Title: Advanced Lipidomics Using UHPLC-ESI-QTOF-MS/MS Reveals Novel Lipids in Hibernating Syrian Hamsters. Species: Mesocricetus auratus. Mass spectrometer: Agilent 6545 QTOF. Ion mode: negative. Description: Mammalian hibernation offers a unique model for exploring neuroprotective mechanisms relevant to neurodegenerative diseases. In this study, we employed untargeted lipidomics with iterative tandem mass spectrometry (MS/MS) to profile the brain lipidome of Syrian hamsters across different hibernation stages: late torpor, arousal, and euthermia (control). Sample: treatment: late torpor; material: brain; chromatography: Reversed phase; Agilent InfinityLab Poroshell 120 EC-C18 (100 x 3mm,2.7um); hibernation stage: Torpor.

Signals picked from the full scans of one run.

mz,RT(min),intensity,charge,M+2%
727.551,11.82,9.3e4,-,-
810.563,11.82,6.4e4,1,10
407.280,11.82,1.7e4,-,-
812.661,11.82,1.6e4,1,15
469.302,11.82,9.0e3,-,-
872.678,11.82,5.8e3,-,-
875.656,11.82,5.3e3,1,-
659.524,11.83,7.3e3,1,-
1528.213,11.84,4.3e4,1,46
627.519,11.84,3.2e4,1,8
824.663,11.85,2.0e6,1,14
798.648,11.85,1.6e6,1,13
884.684,11.85,4.4e5,1,15
858.668,11.85,3.5e5,1,-
754.576,11.85,2.5e5,1,9
1554.230,11.85,1.1e5,1,47
1580.245,11.85,5.7e4,1,49
1624.316,11.85,4.0e4,1,51
912.639,11.85,3.5e4,1,17
1650.330,11.85,1.9e4,1,55
984.644,11.85,1.6e4,1,26
958.626,11.85,1.5e4,1,22
1598.299,11.85,1.4e4,1,53
930.596,11.85,1.0e4,1,24
1080.900,11.85,5.6e3,1,-
924.691,11.85,5.4e3,1,-
1102.852,11.85,5.4e3,1,-
861.643,11.85,2.7e5,1,16
887.659,11.85,2.4e5,1,14
860.641,11.85,1.2e5,-,-
834.623,11.85,9.2e4,1,41
966.686,11.85,6.3e4,1,16
940.669,11.85,5.7e4,1,16
938.654,11.85,4.6e4,1,-
880.648,11.85,1.9e4,1,-
956.614,11.85,1.3e4,1,-
1108.932,11.85,7.9e3,1,28
1082.915,11.85,7.1e3,1,27
906.664,11.86,2.5e4,1,25
685.540,11.87,3.4e4,1,11
962.651,11.87,5.7e3,1,28
653.536,11.88,2.9e5,1,-
467.302,11.88,9.1e4,1,-
836.579,11.88,2.8e4,1,18
1048.688,11.88,1.1e4,1,19
1022.672,11.88,9.1e3,1,22
988.666,11.88,6.8e3,1,20
832.642,11.88,6.6e3,1,-
918.669,11.88,6.0e3,1,20
822.602,11.88,5.7e3,1,-
479.322,11.89,1.2e5,1,-
527.482,11.89,2.0e4,1,-
437.435,11.89,1.9e4,1,-
521.367,11.89,1.8e4,1,17
581.393,11.89,1.0e4,1,12
507.353,11.89,1.0e4,1,21
918.581,11.89,9.4e3,1,23
118.923,11.89,6.5e3,-,-
291.199,11.89,6.1e3,1,-
1070.670,11.89,5.9e3,1,18
339.325,11.89,5.8e3,1,-
703.553,11.90,5.4e5,1,10
679.507,11.90,1.1e4,1,-
652.590,11.90,1.7e6,1,9
655.564,11.90,1.8e5,1,8
706.560,11.90,6.3e4,1,8
628.544,11.90,6.2e4,1,34
592.567,11.90,5.3e4,1,8
876.838,11.90,1.0e4,1,22
848.807,11.90,7.7e3,1,19
676.598,11.90,6.5e3,1,-
211.061,11.90,5.7e3,-,-
752.550,11.90,5.5e3,1,-
780.590,11.91,1.9e4,1,-
223.027,11.91,1.4e4,1,-
681.575,11.91,1.2e4,1,10
239.060,11.91,7.4e3,-,-
868.690,11.92,1.2e6,1,15
678.604,11.92,1.4e5,1,11
844.645,11.92,1.2e5,1,44
950.691,11.92,9.3e4,1,14
579.393,11.92,5.7e4,1,-
679.551,11.92,2.9e4,1,-
1032.694,11.92,2.0e4,1,21
1054.675,11.92,5.6e3,1,22
1618.339,11.92,5.5e3,1,59
808.668,11.93,2.8e5,1,12
871.682,11.93,2.4e5,-,-
842.673,11.93,1.1e5,1,-
922.660,11.93,3.6e4,1,-
953.694,11.93,2.7e4,-,-
782.651,11.93,2.3e4,1,13
481.322,11.93,1.4e4,-,-
818.627,11.93,1.1e4,1,41
1035.696,11.93,9.0e3,-,-
968.651,11.93,8.0e3,1,32
940.619,11.93,7.1e3,1,-
1092.937,11.93,5.8e3,1,24
421.296,11.94,1.3e4,-,-
527.446,11.95,4.0e4,1,-
800.663,11.96,1.9e6,1,13
860.684,11.96,5.2e5,1,16
826.678,11.96,3.7e5,1,13
863.659,11.96,3.2e5,1,12
836.639,11.96,1.6e5,1,37
704.619,11.96,1.1e5,1,11
886.699,11.96,1.1e5,1,13
942.686,11.96,1.1e5,1,16
889.673,11.96,5.7e4,1,16
914.655,11.96,5.6e4,1,14
882.664,11.96,3.1e4,1,-
1602.330,11.96,2.2e4,1,51
968.700,11.96,2.0e4,1,17
1024.688,11.96,1.9e4,1,18
960.644,11.96,1.8e4,1,24
940.670,11.96,1.4e4,-,-
772.585,11.96,1.2e4,1,14
1084.932,11.96,1.0e4,1,28
964.667,11.96,9.8e3,1,-
1628.344,11.96,8.5e3,1,51
707.594,11.96,8.3e3,1,15
1046.670,11.96,8.0e3,1,-
908.682,11.96,7.4e3,1,-
1056.901,11.96,6.9e3,1,30
932.613,11.97,1.5e4,1,23
1126.851,11.97,5.6e3,1,35
1078.852,11.97,5.6e3,1,-
838.675,11.98,9.1e4,1,11
803.626,11.98,5.1e4,1,12
898.697,11.98,1.6e4,1,39
798.601,11.98,1.4e4,1,-
1614.330,11.98,9.7e3,1,49
742.574,11.98,8.5e3,1,13
812.663,11.99,7.6e5,1,13
872.685,11.99,1.8e5,-,-
875.659,11.99,1.6e5,1,12
954.687,11.99,4.6e4,1,18
829.641,11.99,4.1e4,1,13
926.655,11.99,2.3e4,1,18
894.665,11.99,1.7e4,1,-
901.674,11.99,1.5e4,1,18
972.646,11.99,8.6e3,1,25
944.613,11.99,7.8e3,1,26
768.590,11.99,7.2e3,1,-
848.639,12.00,9.0e4,1,35
1036.690,12.00,1.1e4,1,18
976.667,12.00,6.8e3,1,-
832.617,12.00,6.0e3,1,-
1058.671,12.00,6.0e3,1,-
806.605,12.00,2.1e4,1,15
654.604,12.01,1.0e5,1,9
870.705,12.02,3.7e5,1,-
873.685,12.02,1.4e5,1,-
844.688,12.02,1.2e5,1,-
847.663,12.02,7.9e4,-,-
810.683,12.02,7.7e4,1,-
846.661,12.02,7.2e4,-,-
952.706,12.02,2.9e4,1,-
924.675,12.02,2.6e4,1,-
784.666,12.02,2.5e4,1,13
680.619,12.02,2.4e4,1,11
657.578,12.02,1.2e4,1,-
1034.708,12.02,9.3e3,1,-
898.661,12.02,9.2e3,1,-
970.664,12.02,8.9e3,1,-
942.635,12.02,6.7e3,1,-
927.686,12.02,6.5e3,-,-
708.577,12.02,5.5e3,-,-
980.017,12.03,5.7e5,-,-
820.643,12.03,2.2e4,1,47
667.550,12.03,5.3e3,-,-
473.399,12.04,5.2e4,1,6
711.556,12.04,3.1e4,1,-
882.703,12.05,2.7e4,1,16
724.645,12.05,1.9e4,1,12
845.635,12.05,1.8e4,-,-
698.629,12.05,1.6e4,1,13
858.660,12.05,7.2e3,-,-
885.681,12.05,7.0e3,-,-
701.603,12.05,6.5e3,1,-
727.619,12.05,6.0e3,1,-
621.472,12.05,5.5e3,-,-
692.619,12.05,7.4e4,1,11
666.604,12.05,6.0e4,1,13
856.687,12.05,3.4e4,1,17
695.594,12.05,1.5e4,-,-
669.578,12.05,1.5e4,1,15
859.664,12.05,1.2e4,-,-
955.708,12.05,1.0e4,-,-
223.025,12.05,1.0e4,-,-
832.642,12.05,9.6e3,1,45
796.666,12.05,8.8e3,1,-
696.606,12.05,7.4e3,1,-
305.022,12.05,6.4e3,-,-
668.575,12.05,6.3e3,-,-
662.608,12.05,5.4e3,1,-
387.025,12.06,9.4e3,-,-
381.372,12.06,8.7e3,-,-
636.593,12.06,6.9e3,1,30
469.027,12.06,6.6e3,-,-
